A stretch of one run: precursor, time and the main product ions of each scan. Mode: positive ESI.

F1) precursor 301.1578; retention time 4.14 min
# mass/charge	Relative intensity
301.1582	100
299.1424	43
298.1342	4
297.1270	3
288.1136	4
287.1372	9
286.1336	51
285.1259	42
284.1187	38
283.1108	11
272.1145	9
271.1098	36
270.1030	6
269.0965	7
257.0958	4
170.0755	6
168.0599	6
158.0750	11
156.0585	10
145.0627	5
144.0579	34
129.0456	4

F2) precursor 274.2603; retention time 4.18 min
# mass/charge	Relative intensity
274.2607	100
271.1098	1
270.1039	1
258.1030	1
257.2506	2
257.0924	2
256.2492	19
248.1138	1
233.0936	1
230.2309	3
212.2195	2
147.0938	1
146.0740	1
144.0569	2
131.0592	1
106.0595	11
102.0635	4
93.0418	1
88.0467	9
85.0722	1
79.0243	1
70.0335	3

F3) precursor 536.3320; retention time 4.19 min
# mass/charge	Relative intensity
534.3871	5
519.3236	6
518.3209	21
516.2258	8
506.2037	7
488.1920	11
449.2806	5
428.1689	6
329.1535	5
307.0959	19
300.1463	5
299.1420	19
290.2001	4
287.1406	6
285.1252	5
188.0875	6
185.0571	6
184.0539	100
158.0743	6
144.0580	10
104.0797	18
86.0679	4

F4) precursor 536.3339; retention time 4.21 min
# mass/charge	Relative intensity
534.3165	6
534.2693	2
519.3242	5
518.3206	19
516.2272	4
500.3079	3
485.3213	8
483.3060	2
467.3124	2
437.2983	3
419.2895	2
307.0965	3
299.1425	5
287.1409	3
258.0964	3
185.0575	6
184.0538	100
144.0574	4
124.9745	4
104.0797	25
86.0671	4

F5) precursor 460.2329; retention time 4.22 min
# mass/charge	Relative intensity
458.2177	100
443.1944	31
442.2212	53
441.2091	15
440.2067	42
429.1740	24
428.1704	77
425.1825	26
412.1727	10
411.1623	18
410.1587	57
300.1459	14
299.1420	53
298.1312	13
297.1266	44
285.1247	24
284.1181	26
174.0709	23
172.0551	29
158.0745	38
146.0736	25
144.0576	31

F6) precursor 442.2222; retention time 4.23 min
# mass/charge	Relative intensity
442.2226	100
428.2026	3
427.1983	10
426.1915	4
413.1807	2
412.1753	4
312.1471	4
311.1436	13
299.1402	5
298.1316	17
297.1271	55
296.1194	1
286.1295	1
285.1246	5
284.1183	9
283.1097	2
282.1037	1
170.0763	1
159.0784	5
158.0747	42
156.0592	1
144.0582	9

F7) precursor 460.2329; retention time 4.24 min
# mass/charge	Relative intensity
458.2182	34
457.2811	14
443.2247	26
442.2222	75
440.2064	17
428.1703	28
427.1986	16
425.1819	9
410.1591	24
311.1437	15
300.1460	21
299.1425	100
298.1326	20
297.1270	42
285.1247	28
284.1185	36
174.0713	41
172.0555	29
158.0750	60
146.0736	47
144.0581	31
131.0483	9

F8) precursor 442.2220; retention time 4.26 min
# mass/charge	Relative intensity
442.2222	100
428.1992	5
427.1966	11
426.1909	4
412.1753	5
312.1474	5
311.1429	13
300.1466	6
299.1411	29
298.1318	18
297.1271	50
287.1407	7
286.1333	12
285.1254	25
284.1181	13
271.1090	7
173.0753	5
165.1415	9
159.0766	6
158.0745	42
144.0576	28
81.0397	7

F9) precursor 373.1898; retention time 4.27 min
# mass/charge	Relative intensity
373.1918	38
344.1731	6
343.1710	42
329.1509	8
328.1458	18
315.1364	5
313.1211	17
312.1447	6
299.1413	12
285.1275	7
284.1163	5
212.1840	9
200.0873	6
198.0741	9
188.0869	12
186.1652	8
185.0767	7
170.0773	8
158.0744	24
144.0577	28
138.0387	7
137.0356	100

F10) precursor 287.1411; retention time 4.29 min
# mass/charge	Relative intensity
287.1411	100
285.1254	31
273.1208	14
272.1171	61
271.1094	41
270.1040	17
269.0958	3
258.0976	11
257.0938	44
256.0847	4
255.0898	6
245.1042	4
231.0862	5
206.0800	3
158.0745	9
156.0572	8
145.0630	3
144.0581	24
142.0409	3
130.0404	6
124.0625	5
95.0323	3

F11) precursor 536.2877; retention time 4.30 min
# mass/charge	Relative intensity
534.3858	8
534.3175	15
534.2337	7
488.1921	10
449.2819	15
313.1238	8
301.1219	7
300.1454	25
299.1425	100
287.1422	9
285.1263	8
251.1338	8
250.1288	43
232.1178	13
188.0882	11
188.0516	20
184.0541	99
172.0547	7
159.0781	8
158.0748	65
144.0574	14
104.0798	19

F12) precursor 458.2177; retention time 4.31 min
# mass/charge	Relative intensity
458.2179	23
443.2239	3
443.1928	4
442.2209	14
440.3105	7
427.2310	10
300.1457	8
299.1426	30
297.1276	5
290.1980	4
288.1458	3
287.1419	13
285.1247	9
284.1501	3
284.1181	11
174.0701	4
173.0586	12
172.0552	100
158.0747	29
146.0741	4
145.0610	4
144.0578	36

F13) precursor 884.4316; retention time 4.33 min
# mass/charge	Relative intensity
585.2983	11
443.2263	14
442.2246	31
433.2935	32
432.2910	100
331.1693	11
323.1201	20
322.1185	95
304.1065	24
300.1456	25
299.1424	97
287.1412	54
285.1258	10
272.0773	14
220.0795	18
188.0876	24
188.0519	12
178.0662	30
174.0718	11
158.0744	16
144.0571	16
136.0382	13

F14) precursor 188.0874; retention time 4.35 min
# mass/charge	Relative intensity
188.0882	7
174.0649	5
173.0619	36
172.0552	100
160.0891	2
160.0539	2
159.0788	6
159.0422	3
158.0747	35
158.0385	27
157.0651	7
145.0647	5
144.0577	24
143.0509	10
142.0408	2
130.0410	6
117.0311	3
84.0515	3

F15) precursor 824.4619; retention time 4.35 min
# mass/charge	Relative intensity
516.2239	7
514.2084	9
467.3121	21
449.2997	20
437.2998	12
419.2865	12
323.1206	9
322.1180	47
304.1065	16
299.1428	31
290.0898	25
287.1421	14
286.0950	19
272.0784	13
254.0664	13
249.1334	7
188.0516	14
179.0693	11
178.0665	100
146.0367	17
144.0579	9
118.0393	26

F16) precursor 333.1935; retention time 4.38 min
# mass/charge	Relative intensity
333.1935	4
331.1714	5
315.1382	4
301.1526	5
300.1461	22
299.1424	100
298.1353	6
286.1315	9
285.1243	23
284.1187	57
283.1114	9
273.1255	6
271.1096	13
270.1015	6
269.0946	6
234.0972	6
192.0830	19
168.0603	6
158.0743	4
152.0482	12
144.0580	22
83.0194	11

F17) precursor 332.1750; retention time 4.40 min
# mass/charge	Relative intensity
315.1389	4
301.1526	4
300.1461	30
299.1425	100
298.1341	6
286.1319	7
285.1236	23
284.1184	54
283.1103	10
273.1255	11
271.1095	8
270.1005	6
269.0949	7
260.1518	5
258.1017	10
257.0953	7
192.0830	14
168.0610	5
158.0755	5
152.0487	9
144.0578	14
83.0196	9

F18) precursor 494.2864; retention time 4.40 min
# mass/charge	Relative intensity
494.2869	100
477.2786	23
476.2767	59
459.2694	7
458.2627	16
450.3638	7
442.2224	7
414.1891	6
396.2089	6
391.2883	9
301.1213	6
300.1467	8
299.1433	24
287.1419	17
286.1312	6
285.1253	10
284.1186	6
174.0717	10
172.0556	8
158.0744	11
144.0583	16
127.0075	6

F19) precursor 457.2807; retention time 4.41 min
# mass/charge	Relative intensity
457.2806	100
443.2251	1
442.2230	6
427.1979	1
332.1720	2
331.1674	10
330.1629	30
329.1557	5
316.1430	2
315.1388	6
314.1384	2
313.1355	8
299.1426	4
298.1111	3
287.1415	3
285.1263	4
284.1176	1
188.0878	2
173.0587	5
172.0553	43
158.0748	5
144.0578	8

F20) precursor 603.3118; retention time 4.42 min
# mass/charge	Relative intensity
586.3035	3
585.3013	5
442.2212	2
440.2067	3
301.1549	4
300.1461	22
299.1428	100
297.1273	2
288.1458	3
287.1421	12
285.1244	3
284.1186	7
172.0558	3
158.0749	14
144.0581	3

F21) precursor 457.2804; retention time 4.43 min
# mass/charge	Relative intensity
457.2803	100
455.2579	17
442.2227	24
441.2947	8
423.2837	14
413.2979	8
395.2868	8
331.1673	10
330.1633	29
315.1377	7
313.1362	9
299.1421	20
287.1429	8
285.1251	10
243.1233	8
225.1120	13
173.0596	11
172.0552	84
163.1271	7
158.0744	17
145.0781	8
144.0578	25

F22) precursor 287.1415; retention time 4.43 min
# mass/charge	Relative intensity
287.1420	100
285.1264	40
284.1202	5
273.1178	15
272.1168	75
271.1107	42
270.1042	11
258.0980	12
257.0934	47
255.0919	8
246.1115	3
245.1058	7
231.0862	5
185.1143	3
170.0775	3
158.0748	5
156.0595	6
144.0579	20
133.0767	4
131.0622	3
130.0397	6
95.0564	3

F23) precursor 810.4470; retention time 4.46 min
# mass/charge	Relative intensity
483.3051	9
465.2948	14
449.2991	9
442.2222	13
419.2884	8
327.1181	8
326.1126	55
322.1172	14
309.1047	19
308.1018	100
299.1424	23
290.0900	51
287.1422	17
272.0786	17
254.0672	31
249.1341	11
206.0635	13
182.0623	9
178.0663	11
164.0491	29
146.0371	9
118.0394	11

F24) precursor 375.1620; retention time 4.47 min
# mass/charge	Relative intensity
344.1379	5
343.1343	19
331.1704	2
329.1544	3
325.1216	3
316.1409	2
315.1373	8
314.1303	6
300.1455	5
299.1412	25
298.1318	38
297.1268	100
287.1416	6
286.1319	4
285.1245	9
284.1185	18
283.1103	5
282.1042	3
271.1092	3
172.0555	3
168.0601	8
144.0576	3

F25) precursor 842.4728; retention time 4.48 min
# mass/charge	Relative intensity
485.3216	7
468.3150	6
467.3110	20
450.3032	5
449.2998	15
431.2891	5
340.1295	10
323.1206	15
322.1179	73
304.1061	16
299.1434	9
291.0931	4
290.0898	20
287.1417	4
286.0947	16
272.0791	9
254.0673	12
188.0517	12
179.0694	13
178.0663	100
146.0371	18
118.0394	24

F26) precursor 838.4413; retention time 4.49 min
# mass/charge	Relative intensity
530.2397	14
528.2211	11
527.3320	18
481.2911	10
467.3117	13
449.2989	15
442.2234	12
340.1304	9
322.1179	65
304.1056	19
299.1425	43
290.0890	25
287.1416	16
286.0956	19
272.0781	11
254.0665	17
188.0517	15
179.0700	11
178.0665	100
146.0373	22
144.0574	12
118.0391	20

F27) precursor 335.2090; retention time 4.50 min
# mass/charge	Relative intensity
335.2074	100
333.1924	45
302.1240	11
301.1484	29
301.1206	18
300.1444	18
286.1293	19
286.0957	12
285.1208	21
284.1203	15
274.1672	23
272.1161	13
256.1551	10
176.1223	33
176.0855	9
174.0707	12
158.0740	10
155.0844	9
145.0616	15
144.0574	76
133.0771	15
95.0562	11

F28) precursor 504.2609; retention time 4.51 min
# mass/charge	Relative intensity
473.2368	38
472.2329	100
457.2085	14
442.1878	14
440.2059	14
427.1992	13
341.1543	16
330.1571	11
329.1535	38
315.1360	21
314.1302	36
300.1466	9
299.1413	37
299.1064	11
297.1265	16
287.1410	11
285.1249	20
284.1181	24
188.0877	47
174.0709	15
158.0745	26
144.0576	18

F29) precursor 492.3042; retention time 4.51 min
# mass/charge	Relative intensity
492.3080	11
490.3281	9
472.2337	7
442.2210	7
316.1457	9
315.1383	7
300.1453	12
299.1422	57
287.1419	17
286.1314	7
285.1266	13
284.1165	12
188.0878	7
185.0566	6
184.0538	100
174.0703	11
172.0569	8
158.0749	16
145.0613	9
144.0573	53
124.9749	6
104.0796	23

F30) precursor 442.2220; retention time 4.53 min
# mass/charge	Relative intensity
442.2221	100
440.3091	2
440.2065	6
428.2023	4
427.1984	10
426.1901	4
425.1836	2
413.1793	1
412.1753	3
312.1475	4
311.1431	12
299.1410	5
298.1312	12
297.1267	35
286.1292	1
285.1240	5
284.1183	10
283.1089	2
282.1018	2
159.0776	3
158.0745	22
144.0579	9

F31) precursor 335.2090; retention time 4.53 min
# mass/charge	Relative intensity
335.2083	100
333.1900	8
315.1380	18
303.1365	11
301.1480	16
301.1237	13
300.1436	10
287.1420	14
286.1247	13
286.1017	11
285.1214	13
284.1179	11
272.1172	9
271.1074	10
270.1009	7
190.1389	7
182.0760	9
168.0602	7
158.0735	17
157.0722	9
152.0483	9
144.0579	33

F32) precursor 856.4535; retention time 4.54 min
# mass/charge	Relative intensity
482.3372	8
481.2918	9
479.2758	8
442.2209	10
439.1934	35
438.1912	67
437.1876	60
340.1297	34
335.2087	11
323.1211	20
322.1178	100
304.1069	32
299.1424	27
290.0909	8
287.1413	10
286.0957	16
272.0784	11
254.0672	21
220.0804	10
188.0515	10
178.0658	53
118.0401	10

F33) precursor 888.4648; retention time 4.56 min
# mass/charge	Relative intensity
480.3073	4
475.2526	2
474.2488	5
444.2296	5
443.2257	34
442.2224	100
322.1178	3
311.1431	3
308.1021	3
300.1462	6
299.1425	26
297.1269	3
285.1253	7
284.1183	8
188.0876	7
159.0783	2
158.0747	19
144.0574	2

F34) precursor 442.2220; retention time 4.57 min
# mass/charge	Relative intensity
442.2226	100
440.3072	2
440.2062	1
428.2006	3
427.1989	10
426.1914	3
422.2840	2
413.1806	2
412.1752	4
316.2242	2
315.2213	9
312.1474	5
311.1435	15
299.1396	5
298.1307	15
297.1269	49
296.1195	1
285.1241	8
284.1180	17
159.0779	5
158.0747	37
144.0575	9

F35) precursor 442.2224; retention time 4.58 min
# mass/charge	Relative intensity
442.2222	100
428.2027	3
427.1984	11
426.1904	4
422.2826	4
412.1756	4
316.2242	3
315.2213	11
312.1471	5
311.1432	15
299.1404	5
298.1313	17
297.1268	49
285.1230	10
284.1182	22
268.1771	11
212.1118	3
159.0780	5
158.0748	39
144.0576	9
132.0779	3
123.0918	2

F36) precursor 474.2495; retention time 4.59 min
# mass/charge	Relative intensity
456.2693	11
444.2275	6
443.2260	37
442.2223	100
428.2044	5
427.1987	17
426.1915	6
412.1750	5
312.1463	6
311.1429	22
300.1457	14
299.1422	57
298.1312	14
297.1271	35
286.1277	5
285.1235	29
284.1180	63
229.1793	9
188.0875	17
159.0774	6
158.0746	68
144.0575	17

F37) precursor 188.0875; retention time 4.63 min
# mass/charge	Relative intensity
188.0882	5
174.0661	3
173.0623	40
172.0553	100
159.0784	3
159.0420	2
158.0747	29
158.0384	28
157.0667	2
145.0640	5
144.0579	26
143.0498	8
130.0403	5

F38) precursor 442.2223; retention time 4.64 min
# mass/charge	Relative intensity
442.2227	100
440.2947	9
440.2060	24
427.1980	10
426.1913	7
423.2867	10
422.2839	33
407.2349	8
311.1437	15
299.1416	16
298.1316	29
297.1270	99
286.1885	27
285.1257	11
284.1189	22
240.1807	15
159.0773	11
158.0746	85
144.0580	17
132.0771	13
118.0394	6
86.0670	7

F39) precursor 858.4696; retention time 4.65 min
# mass/charge	Relative intensity
813.5223	8
812.5204	14
526.3287	7
482.3376	21
481.2908	8
437.3022	5
419.2885	7
341.1340	7
340.1295	40
331.1715	9
323.1213	19
322.1181	100
304.1066	35
299.1435	20
286.0949	8
272.0786	11
254.0668	17
220.0800	11
188.0513	10
178.0665	42
146.0374	7
118.0397	8

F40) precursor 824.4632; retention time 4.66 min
# mass/charge	Relative intensity
806.4509	5
467.3110	8
449.3000	9
437.2994	4
419.2888	5
341.1332	7
340.1295	39
323.1216	17
322.1182	100
305.1096	5
304.1067	28
290.0901	3
286.0950	5
272.0786	9
254.0672	15
249.1344	4
220.0799	11
188.0517	9
179.0695	3
178.0664	32
146.0373	5
118.0397	7

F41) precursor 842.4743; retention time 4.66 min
# mass/charge	Relative intensity
806.4525	5
788.4401	3
467.3114	7
450.3036	3
449.2998	10
437.2990	4
419.2888	5
341.1330	8
340.1293	43
323.1214	18
322.1183	100
305.1101	5
304.1065	28
286.0953	5
272.0783	8
254.0668	14
220.0804	10
188.0514	9
179.0698	3
178.0663	29
146.0374	4
118.0395	6

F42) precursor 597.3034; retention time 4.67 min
# mass/charge	Relative intensity
595.3828	6
594.3793	17
442.2220	3
339.2730	4
338.2678	23
337.2641	100
335.0671	4
300.1456	3
299.1424	11
287.1426	5
285.1250	4
263.2222	6
261.0225	4
245.2105	4
173.0009	3
158.0753	3
154.9880	16
144.0579	4
109.0744	4
98.9570	5
95.0566	4
81.0397	4

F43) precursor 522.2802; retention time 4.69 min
# mass/charge	Relative intensity
350.2588	4
339.2719	3
338.2672	28
337.2635	100
317.1548	4
315.1388	7
299.1424	4
263.2236	4
188.0876	15
184.0543	4
175.0741	3
174.0711	23
173.0000	4
158.0753	6
147.0932	3
146.0742	6
144.0578	4
133.0775	4
123.0918	5
109.0743	5
95.0575	7
81.0395	6

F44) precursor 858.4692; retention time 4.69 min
# mass/charge	Relative intensity
499.3014	12
482.2939	18
481.2912	52
465.2946	9
463.2798	14
437.2990	12
435.2841	22
419.2880	13
417.2727	13
340.1294	13
323.1215	16
322.1179	84
304.1066	41
290.0903	18
286.0948	29
272.0783	13
254.0667	23
188.0514	13
179.0698	11
178.0662	100
146.0371	15
118.0393	22

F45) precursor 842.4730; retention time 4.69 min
# mass/charge	Relative intensity
483.3060	14
482.2943	7
466.2988	7
465.2955	22
447.2837	8
437.2983	7
419.2885	7
340.1292	19
323.1212	17
322.1180	90
305.1105	7
304.1060	30
290.0898	18
286.0949	19
272.0790	12
254.0671	18
220.0807	7
188.0517	14
179.0699	15
178.0663	100
146.0373	16
118.0394	21

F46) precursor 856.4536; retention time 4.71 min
# mass/charge	Relative intensity
499.3018	8
482.2940	15
481.2911	46
463.2800	12
453.2956	6
437.2986	10
436.2874	7
435.2835	21
419.2879	11
417.2732	13
323.1205	10
322.1177	49
304.1062	21
290.0904	20
286.0949	27
272.0786	12
254.0665	15
188.0515	13
179.0697	11
178.0664	100
146.0373	18
118.0394	25

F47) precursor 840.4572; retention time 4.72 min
# mass/charge	Relative intensity
795.5793	11
794.5748	22
481.2899	15
465.2962	11
437.2997	13
419.2880	11
340.1292	31
338.2681	10
337.2635	24
323.1208	15
322.1177	100
304.1062	28
299.1416	13
290.0899	20
287.1422	13
286.0950	18
272.0790	14
254.0666	19
188.0509	15
178.0663	91
146.0367	19
118.0394	20

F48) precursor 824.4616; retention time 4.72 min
# mass/charge	Relative intensity
806.4537	5
467.3109	6
449.2998	4
341.1316	7
340.1292	39
337.2642	13
323.1211	19
322.1177	100
305.1095	4
304.1063	19
299.1421	9
290.0900	7
287.1417	6
286.0941	8
272.0783	9
254.0665	12
220.0806	11
188.0517	13
179.0697	5
178.0661	41
146.0373	7
118.0395	9

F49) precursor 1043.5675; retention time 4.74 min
# mass/charge	Relative intensity
524.2853	4
523.2837	16
522.2800	60
505.2716	7
504.2690	23
418.2374	3
417.2339	14
350.2600	9
339.2712	3
338.2675	22
337.2643	100
264.2272	3
263.2234	18
260.0388	6
245.2115	4
173.0007	5
154.9884	9
106.0230	12
88.0101	6

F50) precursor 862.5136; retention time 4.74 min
# mass/charge	Relative intensity
523.2827	8
522.2800	24
504.2690	11
417.2335	9
382.1413	4
350.2600	9
338.2676	25
337.2640	100
323.1210	4
322.1179	32
304.1061	6
299.1414	5
263.2228	17
260.0381	5
245.2114	5
220.0804	5
188.0517	4
178.0666	10
173.0010	6
154.9880	11
106.0229	9
88.0104	7

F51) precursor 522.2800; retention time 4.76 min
# mass/charge	Relative intensity
469.3257	5
350.2598	5
338.2675	10
337.2643	44
263.2231	5
185.0572	6
184.0538	100
173.0006	7
154.9885	6
124.9748	3
106.0231	3
98.9563	5
95.0572	3
88.0104	5

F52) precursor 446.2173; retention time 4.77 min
# mass/charge	Relative intensity
315.1387	2
303.1334	3
302.1284	13
301.1217	18
300.1458	2
299.1429	9
287.1061	7
286.1310	5
285.1261	13
271.1099	3
236.1339	3
183.1185	2
169.1379	2
161.0573	7
160.0543	62
145.0610	5
144.0579	51
141.1043	2
137.0223	17
136.0380	100

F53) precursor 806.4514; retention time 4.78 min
# mass/charge	Relative intensity
468.3144	7
467.3111	19
450.3025	5
449.3002	16
446.3076	5
437.3006	5
431.2895	5
419.2891	5
323.1213	9
322.1181	53
304.1063	13
291.0933	4
290.0900	24
286.0953	14
272.0784	10
254.0671	8
249.1342	6
188.0520	13
179.0700	12
178.0664	100
146.0373	18
118.0394	26

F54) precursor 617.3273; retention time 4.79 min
# mass/charge	Relative intensity
586.3032	3
585.3004	8
440.2068	3
301.1562	7
300.1457	22
299.1425	100
285.1248	3
284.1183	6
158.0748	10
144.0579	2

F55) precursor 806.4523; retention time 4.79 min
# mass/charge	Relative intensity
468.3151	6
467.3112	17
465.2956	8
450.3034	5
449.2990	12
437.2989	5
419.2897	6
323.1206	8
322.1176	52
304.1066	14
291.0933	5
290.0900	23
286.0948	16
272.0788	10
254.0673	8
249.1348	7
188.0516	11
179.0701	13
178.0663	100
146.0373	18
118.0395	24
103.0117	3

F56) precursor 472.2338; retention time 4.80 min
# mass/charge	Relative intensity
472.2332	56
470.2186	100
457.2079	17
456.2022	12
455.1950	10
443.1910	14
442.1882	41
441.2094	18
440.2063	53
426.1873	11
425.1814	22
424.1746	8
412.1735	13
411.1635	18
410.1594	48
302.1293	10
299.1429	11
297.1274	17
285.1246	11
284.1180	9
158.0742	12
144.0576	11

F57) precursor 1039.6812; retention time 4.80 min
# mass/charge	Relative intensity
1039.6768	4
1021.6273	2
1020.6323	3
701.3577	2
542.3229	5
522.3420	3
521.3407	17
520.3371	55
337.2635	3
322.1183	5
299.1433	4
287.1447	2
188.0883	2
185.0569	6
184.0539	100
178.0661	3

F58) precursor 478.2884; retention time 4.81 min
# mass/charge	Relative intensity
339.2704	3
338.2674	23
337.2638	100
307.2714	4
306.2680	17
263.2230	5
216.0462	3
173.0004	3
154.9882	4
147.0942	2
135.0928	2
123.0916	2
121.0763	2
109.0747	3
98.9564	3
95.0571	5
81.0398	3

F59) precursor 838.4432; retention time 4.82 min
# mass/charge	Relative intensity
482.2939	10
481.2914	31
465.2950	10
463.2789	9
437.2982	15
435.2837	13
419.2880	15
340.1299	27
324.1336	9
323.1215	14
322.1183	100
304.1067	39
290.0904	18
286.0956	25
272.0784	19
254.0672	28
220.0801	9
188.0519	16
179.0697	9
178.0664	88
146.0371	16
118.0397	20

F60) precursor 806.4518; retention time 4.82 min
# mass/charge	Relative intensity
500.2717	7
468.3153	6
467.3099	19
465.2946	7
457.2287	6
449.3000	16
437.2987	6
419.2881	5
337.2637	5
323.1212	10
322.1178	51
304.1063	13
290.0899	24
286.0948	16
272.0781	9
254.0669	10
249.1344	7
188.0516	13
179.0696	12
178.0664	100
146.0375	18
118.0396	25

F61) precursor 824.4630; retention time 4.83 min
# mass/charge	Relative intensity
468.3158	8
467.3102	23
450.3036	9
449.3005	29
437.2990	12
431.2891	8
419.2892	11
340.1295	13
337.2636	5
323.1214	14
322.1182	85
304.1069	26
290.0900	18
286.0945	20
272.0785	11
254.0667	17
249.1345	8
188.0520	14
179.0697	12
178.0664	100
146.0372	18
118.0395	26

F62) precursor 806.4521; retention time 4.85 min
# mass/charge	Relative intensity
468.3154	6
467.3111	17
465.2947	7
450.3020	4
449.2993	16
437.3004	7
431.2893	3
419.2878	6
323.1209	8
322.1179	45
304.1062	13
291.0931	4
290.0905	22
286.0949	15
272.0791	9
254.0672	9
249.1340	8
188.0514	12
179.0695	11
178.0663	100
146.0374	18
118.0395	26

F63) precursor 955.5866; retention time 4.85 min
# mass/charge	Relative intensity
544.3291	3
543.3233	19
542.3199	55
540.3130	2
539.8134	9
539.3107	13
522.3402	8
521.3411	28
520.3371	100
509.7732	2
503.3307	3
502.3253	9
484.2467	6
483.2459	21
478.2922	3
442.2213	3
337.2652	5
322.1203	3
299.1421	5
185.0574	2
184.0541	31
104.0797	29

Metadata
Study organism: Several mushrooms species
Acquired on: impact HD
Material: mushroom fruiting body tissue
Extract: methanol
Setting: wild collected, mushroom festival, rural
Study: Mount Pisgah Mushrooms 2019 Samples
Accession: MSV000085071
